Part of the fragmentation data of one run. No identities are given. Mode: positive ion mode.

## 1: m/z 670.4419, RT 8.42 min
S above 50% of base peak: 670.439
W below 15%: 115.078; 117.060; 117.094; 175.137; 233.177; 447.260; 447.298; 505.320; 615.401; 615.736; 641.434; 641.940; 642.433

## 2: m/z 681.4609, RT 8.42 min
S above 50% of base peak: 679.442; 679.776
M 15-50%: 87.049; 117.095; 175.135; 389.252; 433.246; 665.402; 678.447
W below 15%: 99.085; 103.044; 620.080; 620.413; 678.944

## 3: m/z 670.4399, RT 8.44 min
S above 50% of base peak: 670.439
W below 15%: 81.036; 117.061; 117.095; 175.136; 233.177; 331.172; 389.221; 447.260; 505.323; 563.337; 621.383; 641.436; 641.936

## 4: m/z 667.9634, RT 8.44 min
S above 50% of base peak: 175.135; 233.177; 505.303; 664.764; 665.101; 665.435
M 15-50%: 117.059; 117.095; 157.126; 447.260; 563.340; 641.930; 664.439; 665.769

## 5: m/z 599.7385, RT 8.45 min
S above 50% of base peak: 117.095; 175.135; 389.255; 447.294; 505.340
M 15-50%: 89.066; 115.079; 166.094; 390.257; 429.278; 539.298; 563.374; 596.719; 597.344

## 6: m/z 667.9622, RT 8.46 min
S above 50% of base peak: 117.096; 664.764; 665.099; 665.434
M 15-50%: 99.085; 117.059; 157.127; 175.139; 447.259; 447.295; 641.439; 641.934; 664.447; 665.765

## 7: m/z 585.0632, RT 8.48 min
S above 50% of base peak: 117.094; 175.136; 313.199; 331.210; 371.235; 389.255; 430.298; 447.289; 491.295; 505.335; 553.327; 582.377
M 15-50%: 520.825; 583.392

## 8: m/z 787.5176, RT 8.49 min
S above 50% of base peak: 787.514
W below 15%: 99.085; 117.096; 157.108; 157.126; 175.137; 186.128; 215.147; 233.181; 389.253; 447.293; 563.381; 681.400; 739.446

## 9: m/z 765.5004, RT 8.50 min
S above 50% of base peak: 765.502
W below 15%: 103.044; 117.095; 157.106; 157.127; 175.137; 186.130; 233.177; 389.252; 447.294; 521.299; 579.336; 695.422; 753.457

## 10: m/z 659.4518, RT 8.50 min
S above 50% of base peak: 117.095; 175.138
M 15-50%: 87.048; 99.083; 133.091; 233.179; 313.200; 389.254; 447.275; 491.323; 505.313; 563.352; 621.388; 656.419

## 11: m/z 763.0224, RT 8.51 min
S above 50% of base peak: 117.096; 175.138
M 15-50%: 99.084; 115.080; 157.107; 157.126; 233.178; 389.253; 405.212; 447.295; 521.298; 637.375; 695.415; 759.512

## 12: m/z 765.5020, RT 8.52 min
S above 50% of base peak: 765.500
W below 15%: 103.044; 117.095; 157.107; 157.126; 175.137; 186.128; 233.177; 389.253; 447.295; 505.335; 521.293; 637.381; 695.423

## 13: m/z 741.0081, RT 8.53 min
S above 50% of base peak: 117.095; 175.138; 233.178; 389.256; 535.311; 737.497
M 15-50%: 115.079; 186.128; 409.270; 419.229; 447.294; 496.334; 505.339; 709.434

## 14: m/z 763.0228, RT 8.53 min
S above 50% of base peak: 117.096; 175.137
M 15-50%: 99.085; 103.042; 115.079; 157.107; 157.124; 186.128; 233.177; 389.253; 447.291; 563.377; 695.415; 759.509

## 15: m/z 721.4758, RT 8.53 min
S above 50% of base peak: 721.473
W below 15%: 99.086; 103.045; 117.095; 157.127; 175.138; 233.179; 375.203; 389.254; 505.337; 549.322; 607.368; 665.407; 718.468

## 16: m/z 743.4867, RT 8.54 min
S above 50% of base peak: 743.486
W below 15%: 103.043; 117.095; 157.106; 157.127; 175.136; 186.128; 233.179; 389.251; 447.295; 505.335; 593.357; 651.394; 709.434

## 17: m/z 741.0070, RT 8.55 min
S above 50% of base peak: 117.095; 175.136; 737.492
M 15-50%: 103.042; 186.127; 233.181; 313.201; 389.255; 419.227; 447.295; 505.334; 535.310; 651.397; 709.438

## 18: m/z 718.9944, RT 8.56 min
S above 50% of base peak: 117.094; 175.135
M 15-50%: 99.085; 103.043; 157.125; 186.127; 375.202; 389.253; 433.241; 447.292; 491.285; 549.323; 607.370; 665.411

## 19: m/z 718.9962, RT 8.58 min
S above 50% of base peak: 103.042; 117.095; 175.136
M 15-50%: 87.050; 186.128; 233.177; 389.253; 433.238; 491.280; 505.331; 549.323; 607.367; 665.406; 715.486

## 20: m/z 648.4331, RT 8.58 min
S above 50% of base peak: 648.424
M 15-50%: 117.095; 175.136; 591.061; 612.415; 612.916
W below 15%: 115.080; 133.088; 389.249; 447.295; 505.335; 590.721; 613.419; 645.403

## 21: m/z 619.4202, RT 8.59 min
S above 50% of base peak: 117.096; 175.136; 331.213; 389.254; 447.296; 505.330
M 15-50%: 133.091; 177.114; 233.177; 484.298; 539.304; 563.382; 597.347; 616.727

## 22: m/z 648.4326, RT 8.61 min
S above 50% of base peak: 648.428
M 15-50%: 117.095; 612.418; 612.922
W below 15%: 175.137; 389.254; 447.291; 505.341; 590.736; 591.729; 613.417; 621.414; 645.081; 645.462

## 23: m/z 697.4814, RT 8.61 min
S above 50% of base peak: 117.095; 175.136
M 15-50%: 108.090; 117.059; 133.091; 157.125; 233.178; 389.223; 447.275; 505.302; 621.385; 639.767; 670.958; 679.426

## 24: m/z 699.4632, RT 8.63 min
S above 50% of base peak: 699.461
W below 15%: 115.080; 117.096; 175.137; 233.177; 389.245; 447.260; 447.296; 505.301; 505.335; 563.347; 621.393; 670.460; 679.427

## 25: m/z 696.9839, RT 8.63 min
S above 50% of base peak: 117.095; 175.138; 670.461
M 15-50%: 99.086; 157.123; 233.180; 313.203; 389.217; 389.252; 447.262; 447.295; 621.390; 670.960; 679.427

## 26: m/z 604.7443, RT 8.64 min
S above 50% of base peak: 117.095; 175.135; 313.203; 389.251; 437.242; 447.294; 505.337
M 15-50%: 233.176; 331.211; 371.244; 433.262; 495.277; 553.326; 563.375

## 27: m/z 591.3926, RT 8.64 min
S above 50% of base peak: 591.389
W below 15%: 117.096; 133.091; 175.136; 313.199; 331.209; 382.228; 389.250; 393.213; 447.294; 505.334; 563.378; 567.336; 589.370

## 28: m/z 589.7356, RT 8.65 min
S above 50% of base peak: 117.095; 175.138; 313.198; 389.253; 447.295; 505.338; 563.374
M 15-50%: 87.050; 133.090; 371.243; 393.215; 451.254; 567.341; 587.049

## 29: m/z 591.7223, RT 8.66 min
S above 50% of base peak: 591.720
W below 15%: 117.094; 133.089; 157.124; 313.198; 331.210; 389.249; 393.215; 411.253; 447.294; 505.327; 563.384; 567.338; 589.372

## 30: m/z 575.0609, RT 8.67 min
S above 50% of base peak: 89.065; 117.095; 133.091; 349.184; 389.253; 447.293; 505.338; 563.377; 572.037
M 15-50%: 175.138; 177.115; 331.187; 331.213; 390.249

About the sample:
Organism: Mus musculus
Instrument: impact
Sample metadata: health: Chagas disease (infected); infection phase: post; latitude and longitude as deposited: 32.84 N, 117.26 W; method: LC-MS C18 positive ESI, maXis Impact; time: day 10 post-infection; treatment: Trypanosoma cruzi infection (CL+Luc); material: feces; extract: 50% methanol
Keywords: Chagas, fecal, Trypanosoma cruzi
